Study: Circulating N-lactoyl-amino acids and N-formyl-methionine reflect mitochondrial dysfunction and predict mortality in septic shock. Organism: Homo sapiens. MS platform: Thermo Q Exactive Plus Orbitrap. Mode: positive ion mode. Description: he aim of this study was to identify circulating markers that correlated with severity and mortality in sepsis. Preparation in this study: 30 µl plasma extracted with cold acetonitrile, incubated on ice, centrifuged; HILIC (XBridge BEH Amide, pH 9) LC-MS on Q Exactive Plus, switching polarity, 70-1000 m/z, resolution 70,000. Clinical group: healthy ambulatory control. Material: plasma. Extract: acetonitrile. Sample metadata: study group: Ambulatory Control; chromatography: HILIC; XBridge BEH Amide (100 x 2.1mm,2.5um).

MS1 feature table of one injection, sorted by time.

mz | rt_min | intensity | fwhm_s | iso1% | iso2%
204.134 | 7.20 | 1.2e5 | 12 | - | -
223.075 | 7.20 | 4.7e4 | 16 | - | -
302.135 | 7.22 | 1.0e5 | 14 | - | -
430.161 | 7.22 | 6.7e4 | 65 | - | -
194.033 | 7.22 | 4.6e4 | 43 | - | -
446.135 | 7.22 | 3.1e4 | 62 | - | -
178.059 | 7.24 | 1.9e5 | 44 | - | -
370.074 | 7.24 | 4.8e4 | 14 | - | -
146.926 | 7.24 | 4.1e4 | 68 | - | -
298.137 | 7.24 | 4.0e4 | 9 | - | -
314.111 | 7.24 | 3.3e4 | 5 | - | -
280.962 | 7.24 | 3.1e4 | 63 | - | -
258.980 | 7.31 | 7.7e4 | 69 | - | -
375.098 | 7.31 | 5.7e4 | 65 | - | -
318.177 | 7.31 | 4.7e4 | 7 | - | -
290.171 | 7.31 | 3.2e4 | 8 | - | -
657.221 | 7.31 | 3.1e4 | 7 | - | -
184.073 | 7.33 | 7.3e5 | 17 | 5 | -
234.918 | 7.33 | 1.7e5 | 58 | - | -
206.055 | 7.33 | 1.1e5 | 16 | - | -
232.141 | 7.33 | 7.8e4 | 9 | - | -
160.901 | 7.33 | 5.3e4 | 64 | - | -
427.095 | 7.33 | 3.6e4 | 14 | - | -
316.921 | 7.33 | 3.0e4 | 56 | - | -
262.051 | 7.33 | 2.9e4 | 16 | - | -
304.162 | 7.35 | 8.1e5 | 8 | 12 | -
144.928 | 7.35 | 5.1e5 | 66 | - | -
168.946 | 7.35 | 1.7e5 | 61 | - | -
184.920 | 7.35 | 6.3e4 | 64 | - | -
250.892 | 7.35 | 6.2e4 | 61 | - | -
250.949 | 7.35 | 5.8e4 | 52 | - | -
274.910 | 7.35 | 5.7e4 | 52 | - | -
239.001 | 7.35 | 4.0e4 | 60 | - | -
326.144 | 7.35 | 2.7e4 | 7 | - | -
164.921 | 7.37 | 7.9e4 | 66 | - | -
259.140 | 7.37 | 6.8e4 | 11 | - | -
256.140 | 7.37 | 2.9e4 | 9 | - | -
139.050 | 7.37 | 2.8e4 | 20 | - | -
288.167 | 7.40 | 5.3e4 | 9 | - | -
272.172 | 7.42 | 8.9e4 | 11 | - | -
279.155 | 7.42 | 2.8e4 | 9 | - | -
226.988 | 7.44 | 7.1e4 | 64 | - | -
252.972 | 7.44 | 3.8e4 | 69 | - | -
479.003 | 7.44 | 3.3e4 | 63 | - | -
276.155 | 7.46 | 1.5e5 | 11 | 14 | -
262.140 | 7.46 | 3.7e4 | 11 | - | -
689.211 | 7.53 | 8.1e4 | 8 | - | -
684.256 | 7.53 | 4.6e4 | 8 | - | -
188.115 | 7.55 | 5.4e4 | 7 | - | -
172.108 | 7.55 | 5.0e4 | 12 | - | -
375.224 | 7.55 | 3.9e4 | 7 | - | -
204.148 | 7.57 | 2.0e5 | 12 | - | -
202.886 | 7.57 | 6.1e4 | 54 | - | -
186.995 | 7.57 | 3.8e4 | 66 | - | -
225.132 | 7.57 | 2.9e4 | 11 | - | -
158.129 | 7.59 | 1.2e5 | 11 | - | -
164.074 | 7.59 | 1.1e5 | 15 | - | -
226.904 | 7.59 | 8.1e4 | 51 | - | -
244.165 | 7.59 | 3.7e4 | 13 | - | -
155.129 | 7.59 | 3.3e4 | 11 | - | -
203.158 | 7.62 | 8.1e4 | 9 | - | -
268.915 | 7.62 | 4.3e4 | 49 | - | -
236.998 | 7.64 | 1.9e5 | 71 | - | -
399.144 | 7.64 | 1.2e5 | 17 | 17 | -
142.939 | 7.64 | 5.0e4 | 71 | - | -
242.878 | 7.64 | 3.2e4 | 51 | - | -
356.957 | 7.64 | 2.9e4 | 54 | - | -
266.897 | 7.64 | 2.6e4 | 47 | - | -
242.642 | 7.66 | 4.2e4 | 8 | - | -
154.061 | 7.66 | 2.7e4 | 13 | - | -
216.146 | 7.70 | 2.6e4 | 8 | - | -
457.022 | 7.77 | 5.2e4 | 65 | - | -
186.912 | 7.79 | 1.9e5 | 52 | - | -
180.904 | 7.79 | 1.7e5 | 54 | - | -
361.020 | 7.79 | 7.1e4 | 51 | - | -
246.933 | 7.79 | 4.6e4 | 51 | - | -
279.686 | 7.79 | 3.6e4 | 22 | - | -
386.124 | 7.79 | 3.5e4 | 66 | - | -
204.923 | 7.79 | 3.4e4 | 52 | - | -
78.956 | 7.81 | 5.8e4 | 72 | - | -
174.124 | 7.86 | 3.6e5 | 13 | - | -
124.938 | 7.86 | 3.4e4 | 43 | - | -
242.907 | 7.88 | 6.8e4 | 38 | - | -
220.925 | 7.90 | 1.3e5 | 33 | - | -
284.889 | 7.90 | 7.3e4 | 47 | - | -
221.150 | 7.90 | 4.4e4 | 8 | - | -
340.883 | 7.90 | 3.3e4 | 50 | - | -
164.930 | 7.92 | 6.6e5 | 52 | - | -
262.907 | 7.92 | 1.5e5 | 41 | - | -
367.991 | 7.92 | 1.4e5 | 80 | - | -
389.973 | 7.92 | 9.7e4 | 55 | - | -
214.032 | 7.92 | 4.4e4 | 70 | - | -
204.134 | 7.92 | 3.9e4 | 8 | - | -
289.151 | 7.92 | 3.2e4 | 12 | - | -
142.948 | 7.94 | 7.5e5 | 49 | - | -
190.132 | 7.94 | 9.1e4 | 10 | - | -
183.975 | 7.94 | 3.3e4 | 39 | - | -
278.881 | 7.94 | 2.9e4 | 41 | - | -
465.968 | 7.94 | 2.9e4 | 20 | - | -
144.113 | 7.97 | 1.9e5 | 11 | - | -
